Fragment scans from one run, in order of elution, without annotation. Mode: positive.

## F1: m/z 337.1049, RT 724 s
strong (>30%): 337.1057
medium (5-30%): 189.0129 224.1305 240.1468 292.2568 322.1668 335.1857 335.3014

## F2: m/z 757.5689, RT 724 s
strong (>30%): 757.5726
medium (5-30%): 184.0751 281.0573 286.0044 297.0893 299.0583 343.2140 371.1086 432.2438 511.3162 516.3858 544.3692 600.4818 645.4465 647.4595 691.5124 754.5354 754.7336 755.5449
weak (<5%): 223.0646 515.3827 713.3825

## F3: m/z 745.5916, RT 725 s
strong (>30%): 745.5997
medium (5-30%): 186.0389 233.0883 709.3814 710.3703 743.2303
weak (<5%): 184.0733

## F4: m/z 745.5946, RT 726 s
strong (>30%): 745.5980
medium (5-30%): 709.3895 741.5354 743.2394 743.5406
weak (<5%): 184.0707 524.1462 603.4407

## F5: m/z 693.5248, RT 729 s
strong (>30%): 693.5267
medium (5-30%): 412.2804 689.5221 691.4423 691.5074 691.5743

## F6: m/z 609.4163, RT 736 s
strong (>30%): 609.4150
weak (<5%): 299.2357 311.2928 369.2072 441.2321 442.2357 606.4191 607.4119 607.4460

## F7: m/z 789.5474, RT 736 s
strong (>30%): 789.5480
medium (5-30%): 279.0889 565.2954 677.4203 679.4501 730.5171 785.5118 786.5880 787.0646 787.5237 787.5825
weak (<5%): 184.0704 207.1391 225.1521 233.0798 235.0970 280.0852 298.1093 319.2127 505.2802 548.3945 562.3343 563.3199 675.4705 678.4192 729.5314 731.5114 785.6354

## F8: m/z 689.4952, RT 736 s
strong (>30%): 577.3717 689.4965
medium (5-30%): 277.2188 306.9929 465.2484 467.2487 578.3775 609.4230 686.4448 687.5145
weak (<5%): 687.4321

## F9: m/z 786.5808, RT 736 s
strong (>30%): 786.5878
medium (5-30%): 184.0763 207.1037 207.1299 233.0804 235.0948 251.0807 279.0884 280.0860 281.0966 297.0937 317.1689 418.2613 548.3870 565.3019 595.4241 617.4076 672.4412 674.4623 675.4644 677.4305 677.5084 678.4294 679.4415 729.5365 747.5626 783.5405 784.5630

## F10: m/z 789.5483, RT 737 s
strong (>30%): 789.5489
medium (5-30%): 207.1030 235.0971 261.0742 279.0893 297.0942 617.4038 677.4227 678.4272 729.5264 730.5321 786.5873 787.5873
weak (<5%): 128.1073 145.0690 184.0753 205.0838 233.0775 249.1103 252.0932 269.1030 280.0932 505.2744 506.2806 618.4062 674.4628 675.4722 679.4363

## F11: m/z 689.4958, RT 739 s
strong (>30%): 689.4907
medium (5-30%): 465.2428 467.2495 468.2746 523.3832 577.3716 578.3671 579.3817 580.3885 623.5605 680.3037 685.4296 686.9849 687.5422
weak (<5%): 333.1823 686.4301

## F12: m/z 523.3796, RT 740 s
strong (>30%): 523.3766
weak (<5%): 356.9529

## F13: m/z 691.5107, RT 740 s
strong (>30%): 689.4959 691.5095
medium (5-30%): 175.0370 465.2366 467.2573 468.2683 577.3737 579.3884 580.3843
weak (<5%): 447.2492 505.3224 635.4390 687.4880 688.4507 688.5176

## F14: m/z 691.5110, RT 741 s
strong (>30%): 689.4991 691.5088
medium (5-30%): 422.2586 465.2420 467.2581 577.3693 578.3690 579.3847 580.3833
weak (<5%): 370.2397 403.2563 447.2386 468.2769 517.7347 580.4405 581.3793 687.5453 688.0163 688.4164 688.4626 688.5673

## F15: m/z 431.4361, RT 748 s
strong (>30%): 431.4372
medium (5-30%): 248.2230 263.2487 264.2515 277.2620 291.2776 429.3105
weak (<5%): 135.0960 234.2101 235.2184 262.2402 276.2777 278.2659 320.0865 403.3918 416.4075 417.4022 429.4153

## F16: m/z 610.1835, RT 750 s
strong (>30%): 149.0442 239.0955 281.0522 285.0097 299.0626 355.0697 356.0700 610.1820
medium (5-30%): 147.0658 167.0540 207.0329 221.0854 222.0848 267.0009 267.9984 282.0511 286.0064 287.0058 300.0652 326.9617 344.9742 345.9860 357.0634 358.0717 400.9825 401.9844 418.9918 577.1256

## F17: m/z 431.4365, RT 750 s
strong (>30%): 431.4351
medium (5-30%): 263.2484 264.2478 291.2745 416.4103
weak (<5%): 248.2256 262.2481 276.2545 277.2632 318.3033 429.1913 429.3235

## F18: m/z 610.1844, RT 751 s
strong (>30%): 149.0456 221.0862 239.0975 266.9986 285.0110 299.0633 355.0702 356.0728 357.0689 610.1860
medium (5-30%): 147.0669 167.0564 225.0449 240.0984 268.0034 268.9877 281.0543 282.0515 286.0134 300.0628 303.0218 327.9669 344.9799 358.0721 371.1046 373.0783 400.9879 418.9922

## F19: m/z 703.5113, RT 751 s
strong (>30%): 703.5117
medium (5-30%): 479.2599 591.3917 592.3881 701.5670
weak (<5%): 184.0778 367.1489 461.2479 480.2634 481.2891 535.3151 590.3824 591.2681 593.3917 701.1882

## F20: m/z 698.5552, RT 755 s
strong (>30%): 479.2599 591.3863
medium (5-30%): 130.9980 153.0619 181.0474 207.0658 209.0797 235.0640 253.0718 271.0788 309.1282 311.2960 327.1460 328.1458 367.1335 383.2063 405.1949 439.2693 440.2793 461.2433 551.3864 592.3930 608.4614

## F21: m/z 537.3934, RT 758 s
strong (>30%): 537.3952
weak (<5%): 282.2804

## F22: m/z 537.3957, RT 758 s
strong (>30%): 537.3953
weak (<5%): 187.8816 282.2841 375.2022 477.8503 535.3242

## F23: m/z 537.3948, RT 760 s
strong (>30%): 537.3969
weak (<5%): 331.2209

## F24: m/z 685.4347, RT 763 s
strong (>30%): 685.4387

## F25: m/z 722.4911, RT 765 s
strong (>30%): 495.2703 663.4579 664.4617 685.4404 686.4449
medium (5-30%): 439.2047 496.2723 551.3315 552.3352 607.3932 608.3932 665.4629
weak (<5%): 383.1423 440.2073 497.2750 553.3428

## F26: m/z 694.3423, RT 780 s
strong (>30%): 653.3118 654.3164 655.3143
medium (5-30%): 575.3675 637.2826 638.2874 639.2903 640.2908 656.3145 657.3242 691.5165
weak (<5%): 185.1509 465.1622 570.0228 605.4491 654.4783 692.4486

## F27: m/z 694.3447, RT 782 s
strong (>30%): 653.3088 654.3116 655.3068
medium (5-30%): 449.1388 637.2849 638.2820 655.0226 656.3144 657.3083 691.4625
weak (<5%): 589.4748

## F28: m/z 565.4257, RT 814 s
strong (>30%): 565.4297
medium (5-30%): 139.8431 282.2829 310.3100 563.3527 563.4016
weak (<5%): 299.2995 309.3209 310.3361 311.3139 559.1369 562.3960

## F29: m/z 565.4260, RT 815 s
strong (>30%): 565.4276
medium (5-30%): 282.2857
weak (<5%): 283.2820 310.3143 562.4094 563.3660

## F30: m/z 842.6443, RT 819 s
strong (>30%): 207.1008 217.0883 279.0906 280.0911 297.0976 733.4901 785.6002 786.5856 842.6400
medium (5-30%): 182.1898 235.0948 730.5221 734.5103 840.6209

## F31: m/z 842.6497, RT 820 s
strong (>30%): 279.0880 297.0977 673.4597 733.4750 785.5912 842.6508
medium (5-30%): 105.0724 135.1093 207.1001 235.0958 243.0636 261.0786 280.0916 298.0916 561.3392 604.4202 618.4263 786.5961 840.6431

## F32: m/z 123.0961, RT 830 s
strong (>30%): 106.0651 107.0726 121.0883 123.0921

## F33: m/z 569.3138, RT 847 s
strong (>30%): 569.3154
medium (5-30%): 197.9788 326.9524 503.2918 566.9636 567.2544 567.2955

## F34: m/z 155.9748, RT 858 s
strong (>30%): 132.9585
medium (5-30%): 96.9408 98.9736 106.9929 111.9839 113.9638 114.9480 115.9661 116.9742 126.9677 130.9639 131.9694 133.9593 142.9554 144.9542 149.9798 150.9697 155.9750
weak (<5%): 115.9484

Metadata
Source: Tunicata
Acquired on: Bruker Maxis qTOF
Preparation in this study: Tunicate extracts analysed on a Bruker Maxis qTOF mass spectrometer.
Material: tunicate extract
Method: Bruker Maxis qTOF
Setting: South Africa marine collection
Study: South African Tunicate Collection
Repository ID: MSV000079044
